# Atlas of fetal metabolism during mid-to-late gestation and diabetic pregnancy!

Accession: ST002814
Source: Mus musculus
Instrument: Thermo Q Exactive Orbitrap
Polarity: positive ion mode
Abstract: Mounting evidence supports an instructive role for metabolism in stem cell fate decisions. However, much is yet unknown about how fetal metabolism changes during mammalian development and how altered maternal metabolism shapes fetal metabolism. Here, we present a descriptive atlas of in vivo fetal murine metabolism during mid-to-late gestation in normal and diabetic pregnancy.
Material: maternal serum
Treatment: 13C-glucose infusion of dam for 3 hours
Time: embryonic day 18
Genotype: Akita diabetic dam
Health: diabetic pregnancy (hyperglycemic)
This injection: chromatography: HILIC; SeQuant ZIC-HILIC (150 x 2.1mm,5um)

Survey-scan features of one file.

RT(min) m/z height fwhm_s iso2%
11.51 185.1531 4.2e3 25 -
11.57 142.9477 1.3e5 39 -
11.57 128.9533 5.5e4 35 -
11.57 164.9295 4.8e4 32 -
11.57 220.9245 3.4e4 32 -
11.57 144.9270 2.9e4 35 -
11.57 198.9428 2.1e4 39 -
11.57 158.9216 1.8e4 39 -
11.57 256.0580 1.7e4 32 -
11.57 332.0529 1.4e4 79 -
11.57 262.9058 1.2e4 28 -
11.57 180.9033 1.2e4 28 -
11.57 238.0912 1.0e4 18 -
11.57 391.9589 1.0e4 35 -
11.57 236.0721 1.0e4 52 -
11.57 297.9599 9.1e3 35 -
11.57 380.8926 8.6e3 21 -
11.57 186.9114 7.4e3 18 -
11.57 166.9744 7.3e3 21 -
11.57 198.0003 6.3e3 32 -
11.57 324.8977 6.0e3 25 -
11.57 184.9194 5.4e3 18 -
11.57 196.0799 5.1e3 35 -
11.57 189.1479 4.5e3 42 -
11.57 135.0801 4.3e3 49 -
11.63 168.9455 1.6e4 28 -
11.63 396.9144 1.1e4 28 -
11.63 400.8858 1.0e4 28 -
11.63 322.9087 9.7e3 32 -
11.63 154.0493 9.1e3 14 -
11.63 313.9819 8.0e3 42 -
11.63 212.1484 7.7e3 52 -
11.63 212.0323 7.5e3 32 -
11.63 302.9157 7.4e3 32 -
11.63 318.9374 7.2e3 28 -
11.63 244.9319 6.5e3 14 -
11.63 215.0758 5.3e3 14 -
11.63 78.9561 4.3e3 25 -
11.63 141.0655 4.2e3 45 -
11.69 284.1957 7.2e4 31 -
11.69 216.1700 1.0e4 14 -
11.69 413.1173 1.0e4 18 -
11.69 209.0681 8.2e3 32 -
11.75 231.0683 3.5e4 14 -
11.75 311.0339 2.0e4 17 -
11.75 428.2737 1.7e4 41 -
11.80 84.0808 9.1e4 14 -
11.80 289.0522 5.9e4 50 -
11.80 345.0474 2.3e4 57 -
11.80 137.0280 2.0e4 17 -
11.80 487.2110 1.4e4 24 -
11.86 257.1519 1.9e5 58 -
11.86 267.0703 8.6e4 43 -
11.86 260.1705 5.8e4 24 -
11.86 325.1590 2.8e4 31 -
11.86 402.1627 2.4e4 50 -
11.86 279.2015 2.3e4 33 -
11.86 383.1016 2.1e4 27 -
11.92 147.1246 2.1e5 27 70
11.92 246.1802 1.5e5 27 -
11.92 147.0863 1.5e5 27 -
11.92 361.1201 5.4e4 44 -
11.92 130.0898 3.0e4 20 -
11.92 457.1388 2.8e4 40 -
11.92 391.1837 2.2e4 40 -
11.92 527.2490 2.1e4 40 -
11.92 190.0492 1.9e4 245 -
11.92 583.2373 1.6e4 33 -
11.92 137.0877 1.6e4 24 -
11.92 137.0526 1.5e4 31 -
11.92 119.0395 1.3e4 56 -
11.97 337.1806 3.1e5 40 -
11.97 147.1201 2.9e5 24 50
11.97 147.1004 2.3e5 17 -
11.97 147.1218 1.3e5 30 -
11.97 130.0470 7.7e4 17 -
11.97 130.1254 6.2e4 23 -
11.97 435.1573 5.9e4 43 -
11.97 413.1751 5.2e4 30 -
11.97 112.0756 4.8e4 33 -
11.97 340.1882 4.3e4 33 -
11.97 293.2341 3.8e4 27 -
11.97 463.2797 3.8e4 33 -
11.97 293.0859 3.5e4 20 -
11.97 204.1336 3.0e4 30 -
11.97 101.1074 2.9e4 23 -
11.97 169.0361 2.8e4 33 -
11.97 561.2557 2.6e4 33 -
11.97 169.1169 2.3e4 33 -
11.97 128.0703 2.1e4 108 -
11.97 439.2011 1.8e4 24 -
11.97 511.1520 1.4e4 37 -
11.97 139.1113 1.2e4 41 -
11.97 280.1612 1.1e4 112 -
12.03 129.1019 3.4e5 27 -
12.03 185.0680 3.1e5 37 8
12.03 359.1624 1.2e5 47 -
12.03 609.3849 7.5e4 20 -
12.03 483.2856 6.1e4 30 -
12.03 74.0235 4.4e4 40 -
12.03 631.3658 4.3e4 27 -
12.03 214.0984 3.7e4 262 -
12.03 131.0830 3.6e4 23 -
12.03 505.2673 2.9e4 37 -
12.03 353.1544 2.8e4 40 -
12.03 331.1724 2.7e4 30 -
12.03 170.0908 1.8e4 33 -
12.03 452.3197 1.6e4 125 -
12.03 141.1132 1.3e4 115 -
12.09 147.1369 3.1e5 20 -
12.09 147.1342 2.9e5 24 -
12.09 147.0887 2.4e5 16 -
12.09 174.1231 8.6e4 26 -
12.09 207.0498 7.9e4 50 -
12.09 130.0453 4.5e4 27 -
12.09 369.0546 4.3e4 56 -
12.09 212.0592 4.2e4 53 -
12.09 293.1604 3.6e4 23 -
12.09 207.0912 2.8e4 60 -
12.09 169.1527 2.7e4 40 -
12.09 375.1362 2.4e4 50 -
12.09 319.2131 2.0e4 23 -
12.09 293.2303 1.9e4 23 -
12.09 351.0441 1.8e4 40 -
12.09 415.2001 1.7e4 26 -
12.09 653.3476 1.6e4 23 -
12.09 111.0917 1.4e4 30 -
12.09 358.2698 1.3e4 20 -
12.14 147.1043 2.1e5 33 -
12.14 475.1672 7.4e4 40 -
12.14 555.1334 3.0e4 33 -
12.14 397.1901 2.3e4 30 -
12.14 515.1596 2.3e4 33 -
12.14 273.0671 2.0e4 40 -
12.14 501.1633 1.9e4 20 -
12.14 474.1703 1.5e4 26 -
12.14 130.0496 1.4e4 30 -
12.14 497.1493 1.2e4 30 -
12.20 447.0316 3.4e4 40 -
12.20 493.1777 3.1e4 33 -
12.20 347.0727 3.0e4 50 -
12.20 192.0793 2.8e4 60 -
12.20 225.0893 1.6e4 40 -
12.20 434.3326 1.5e4 367 -
12.20 157.1218 1.4e4 248 -
12.25 118.0861 4.0e5 20 -
12.25 173.1089 4.3e4 53 -
12.25 413.1629 3.9e4 43 -
12.25 317.2169 3.4e4 40 -
12.25 360.1658 1.3e4 19 -
12.31 147.1412 3.6e4 30 -
12.31 380.1805 2.6e4 40 -
12.31 469.0135 2.2e4 63 -
12.31 167.0807 1.8e4 26 -
12.31 615.1180 1.7e4 37 -
12.31 335.1851 1.6e4 40 -
12.36 175.1410 1.3e5 23 -
12.36 311.0341 1.1e4 36 -
12.42 175.0540 1.2e5 16 -
12.42 175.0821 2.5e4 36 -
12.42 125.0707 1.8e4 248 -
12.42 174.1119 1.3e4 252 -
12.42 118.0684 1.3e4 245 -
12.42 193.1329 1.2e4 66 -
12.42 168.0683 1.2e4 53 -
12.47 175.1778 2.6e5 17 -
12.47 158.0919 2.2e5 33 -
12.47 321.2231 6.8e4 20 -
12.47 175.0999 6.7e4 26 -
12.47 179.1313 3.5e4 36 -
12.47 157.1080 2.2e4 26 -
12.47 368.1947 2.1e4 26 -
12.47 73.0632 1.7e4 36 -
12.47 87.0787 1.5e4 26 -
12.47 195.0906 1.4e4 17 -
12.53 371.2109 2.4e5 20 -
12.53 343.2048 1.5e5 20 -
12.53 219.1079 1.5e5 30 -
12.53 178.1283 1.4e5 33 -
12.53 365.1868 9.7e4 23 -
12.53 213.0740 6.8e4 36 -
12.53 130.0971 6.1e4 26 -
12.53 523.3403 3.7e4 13 -
12.53 469.1874 2.0e4 16 -
12.53 389.1260 1.6e4 23 -
12.53 252.1432 1.5e4 248 -
12.53 285.0682 1.5e4 29 -
12.53 533.2736 1.4e4 13 -
12.53 180.0737 1.4e4 26 -
12.53 142.0858 1.4e4 242 -
12.58 175.1804 3.7e5 43 -
12.58 175.1247 2.0e5 26 -
12.58 175.0863 1.4e5 30 -
12.58 175.1334 8.8e4 26 -
12.58 545.3219 3.6e4 13 -
12.58 393.1926 3.0e4 23 -
12.58 179.0630 2.7e4 377 -
12.58 408.1869 2.7e4 16 -
12.58 317.0585 2.6e4 30 -
12.58 539.2978 2.5e4 13 -
